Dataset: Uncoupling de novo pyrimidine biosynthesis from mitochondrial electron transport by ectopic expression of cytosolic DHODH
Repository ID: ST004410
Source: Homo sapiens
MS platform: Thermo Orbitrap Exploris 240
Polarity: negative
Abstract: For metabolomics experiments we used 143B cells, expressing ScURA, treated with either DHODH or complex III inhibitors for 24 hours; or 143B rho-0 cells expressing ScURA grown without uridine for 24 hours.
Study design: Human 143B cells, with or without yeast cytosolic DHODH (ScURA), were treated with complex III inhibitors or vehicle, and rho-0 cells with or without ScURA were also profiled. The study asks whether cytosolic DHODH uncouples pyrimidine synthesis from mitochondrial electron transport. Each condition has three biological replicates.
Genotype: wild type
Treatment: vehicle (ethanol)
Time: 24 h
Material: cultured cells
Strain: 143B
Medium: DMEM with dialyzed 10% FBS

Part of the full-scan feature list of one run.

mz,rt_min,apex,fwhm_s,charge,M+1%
726.032,8.52,6.3e5,7,-,-
67.565,8.52,2.7e5,10,-,-
202.072,8.54,8.1e5,20,-,-
338.988,8.54,4.2e5,4,-,-
824.009,8.54,3.9e5,6,-,-
147.030,8.55,1.7e6,16,-,-
802.028,8.55,7.3e5,5,-,-
613.140,8.55,6.7e5,14,1,33
60.995,8.55,5.8e5,10,-,-
197.895,8.55,4.9e5,7,-,-
500.971,8.55,4.0e5,4,-,-
129.019,8.55,2.3e5,26,-,-
239.140,8.55,1.6e5,8,-,-
266.968,8.57,2.0e6,6,-,-
168.991,8.57,1.4e6,7,-,-
61.000,8.57,6.3e5,10,-,-
364.944,8.57,6.0e5,6,-,-
439.085,8.57,4.3e5,9,-,-
398.025,8.58,3.0e5,8,-,-
60.986,8.62,8.0e5,8,-,-
61.000,8.62,4.2e5,7,-,-
61.001,8.62,4.2e5,7,-,-
185.082,8.62,1.4e5,9,-,-
115.040,8.63,4.9e5,30,-,-
157.123,8.63,3.0e5,25,-,-
194.997,8.63,2.9e5,13,-,-
165.041,8.65,2.5e5,12,-,-
145.014,8.66,1.4e6,17,-,-
316.869,8.69,2.9e5,9,-,-
229.012,8.71,4.4e5,15,-,-
523.999,8.71,3.4e5,14,-,-
60.996,8.72,7.3e5,12,-,-
326.989,8.72,4.2e5,8,-,-
298.858,8.72,1.9e5,8,-,-
254.913,8.74,9.3e5,8,-,-
174.947,8.76,6.8e5,19,-,-
236.903,8.76,4.6e5,7,-,-
60.986,8.77,5.7e5,22,-,-
198.918,8.77,4.6e5,14,-,-
216.928,8.80,7.7e5,23,-,-
601.138,8.80,4.3e5,9,-,-
84.009,8.80,2.9e5,5,-,-
179.056,8.82,1.1e6,8,-,-
194.940,8.83,1.6e6,10,-,-
334.880,8.83,8.9e5,25,-,-
272.934,8.85,9.7e5,16,-,-
177.940,8.85,8.0e5,10,-,-
293.928,8.85,4.8e5,9,-,-
255.228,8.85,4.7e5,8,-,-
88.040,8.85,3.5e5,8,-,-
176.940,8.87,1.5e6,14,-,-
880.784,8.87,7.1e5,12,-,-
292.934,8.87,5.7e5,9,-,-
131.035,8.87,5.2e5,9,-,-
314.905,8.88,1.5e6,38,-,-
412.869,8.88,4.3e5,11,-,-
226.862,8.90,1.2e6,13,-,-
742.333,8.90,9.4e5,10,-,-
370.910,8.90,4.8e5,22,-,-
73.231,8.90,4.3e5,8,-,-
570.910,8.90,3.8e5,9,-,-
294.928,8.91,2.1e6,12,-,-
782.808,8.91,1.7e6,11,-,-
791.321,8.91,1.4e6,7,-,-
510.859,8.91,7.0e5,22,-,-
490.881,8.91,3.5e5,8,-,-
840.310,8.93,8.4e5,14,-,-
392.904,8.93,7.4e5,8,-,-
80.964,8.93,4.8e5,14,-,-
156.946,8.93,4.1e5,8,-,-
176.941,8.94,2.0e6,7,-,-
221.060,8.94,4.1e5,10,-,-
194.956,8.96,8.3e5,16,-,-
71.014,8.96,5.4e5,10,-,-
60.999,8.96,4.8e5,11,-,-
163.062,8.96,2.2e5,10,-,-
374.956,8.97,4.6e5,11,-,-
198.918,8.99,3.5e5,9,-,-
227.202,9.01,3.8e5,30,-,-
230.991,9.01,3.2e5,9,-,-
115.004,9.02,1.1e6,9,-,-
88.040,9.02,2.8e5,12,-,-
128.035,9.04,1.5e6,35,-,-
425.080,9.04,3.0e5,13,-,-
513.822,9.04,2.6e5,9,-,-
185.118,9.07,2.4e5,13,-,-
316.869,9.09,2.0e5,8,-,-
608.836,9.10,4.0e5,10,-,-
157.087,9.10,2.4e5,57,-,-
298.858,9.10,1.6e5,6,-,-
392.891,9.10,1.5e5,8,-,-
610.799,9.12,1.1e6,12,-,-
289.033,9.12,9.5e5,9,-,-
168.991,9.12,5.1e5,7,-,-
189.052,9.12,2.8e5,9,-,-
534.804,9.12,2.6e5,8,-,-
308.057,9.12,1.6e5,7,-,-
116.072,9.12,1.5e5,10,-,-
196.895,9.13,1.5e6,20,-,-
387.009,9.13,5.2e5,10,-,-
454.976,9.13,2.8e5,7,-,-
706.813,9.13,2.6e5,10,-,-
606.074,9.15,1.4e5,16,-,-
412.882,9.16,1.5e6,40,-,-
226.865,9.16,4.1e5,7,-,-
266.968,9.16,2.3e5,12,-,-
184.961,9.16,1.9e5,22,-,-
157.123,9.18,2.4e5,24,-,-
269.249,9.18,1.6e5,16,-,-
282.020,9.19,3.8e5,18,-,-
665.214,9.19,2.7e5,18,-,-
152.986,9.21,1.6e5,16,-,-
213.186,9.21,1.4e5,11,-,-
62.783,9.24,5.1e5,9,-,-
103.999,9.24,1.8e5,8,-,-
280.949,9.24,1.3e5,7,-,-
625.948,9.26,6.9e5,17,-,-
561.908,9.26,3.2e5,14,-,-
799.918,9.26,2.2e5,14,-,-
281.160,9.26,1.8e5,8,-,-
134.943,9.26,1.6e5,6,-,-
96.009,9.26,1.6e5,14,-,-
426.021,9.27,1.6e6,11,1,18
701.942,9.27,7.6e5,11,-,-
723.910,9.27,5.7e5,12,-,-
264.474,9.27,2.8e5,10,-,-
527.970,9.27,2.5e5,10,-,-
562.906,9.27,2.4e5,7,-,-
90.971,9.27,2.3e5,6,-,-
641.912,9.27,2.0e5,8,-,-
126.498,9.27,1.2e5,6,-,-
527.958,9.29,1.9e6,11,1,25
625.934,9.29,5.1e5,14,-,-
516.973,9.29,2.9e5,7,-,-
176.926,9.29,2.5e5,8,-,-
184.002,9.29,2.5e5,8,-,-
263.475,9.30,1.3e6,9,2,25
500.971,9.30,4.2e5,13,-,-
505.998,9.30,3.6e5,13,-,-
739.889,9.30,2.3e5,9,-,-
187.098,9.30,1.7e5,12,-,-
83.014,9.30,1.3e5,9,-,-
724.912,9.32,1.7e5,7,-,-
199.969,9.33,3.3e5,10,-,-
681.952,9.33,1.7e5,5,-,-
175.036,9.33,1.6e5,9,-,-
281.464,9.33,1.3e5,8,-,-
146.025,9.33,1.0e5,7,-,-
403.998,9.35,3.7e5,11,-,-
88.040,9.35,2.2e5,12,-,-
134.047,9.37,2.1e5,22,-,-
131.071,9.38,1.9e5,11,-,-
349.053,9.38,1.4e5,17,-,-
821.901,9.38,1.3e5,7,-,-
723.925,9.40,3.2e5,15,-,-
270.216,9.40,1.8e5,7,-,-
742.068,9.41,3.7e5,9,-,-
165.041,9.41,2.0e5,22,-,-
184.986,9.44,2.0e6,9,-,-
454.976,9.46,6.6e5,9,-,-
519.052,9.46,4.7e5,7,-,-
574.935,9.46,3.0e5,10,-,-
304.087,9.46,2.5e5,11,-,-
445.015,9.48,2.8e5,10,-,-
630.817,9.48,1.8e5,9,-,-
285.073,9.49,4.1e5,9,-,-
275.088,9.49,3.5e5,10,-,-
476.958,9.49,3.3e5,9,-,-
378.981,9.49,2.0e5,9,-,-
538.110,9.49,2.0e5,10,-,-
434.986,9.49,1.9e5,11,-,-
401.060,9.51,1.3e6,9,-,-
440.132,9.51,3.6e5,7,-,-
236.903,9.51,1.4e5,5,-,-
303.083,9.52,1.7e6,9,-,-
90.971,9.52,1.8e5,13,-,-
185.989,9.54,2.5e5,9,-,-
380.015,9.55,4.9e5,9,-,-
489.076,9.55,4.2e5,8,-,-
168.981,9.55,2.6e5,15,-,-
392.892,9.55,2.6e5,20,-,-
401.051,9.55,1.7e5,9,-,-
402.010,9.57,6.3e5,9,-,-
237.124,9.59,5.4e5,35,-,-
477.992,9.59,1.9e5,8,-,-
88.988,9.59,1.5e5,9,-,-
370.978,9.60,9.8e5,8,-,-
253.217,9.60,3.4e5,25,-,-
198.918,9.60,3.1e5,23,-,-
289.068,9.60,1.8e5,6,-,-
402.921,9.60,1.2e5,7,-,-
282.963,9.62,8.1e5,11,-,-
532.841,9.62,3.0e5,25,-,-
138.971,9.62,1.7e5,7,-,-
103.999,9.62,1.2e5,10,-,-
115.040,9.63,4.1e5,58,-,-
100.040,9.63,1.8e5,24,-,-
96.009,9.63,1.3e5,11,-,-
96.960,9.65,1.2e6,6,-,-
282.953,9.65,8.0e5,9,-,-
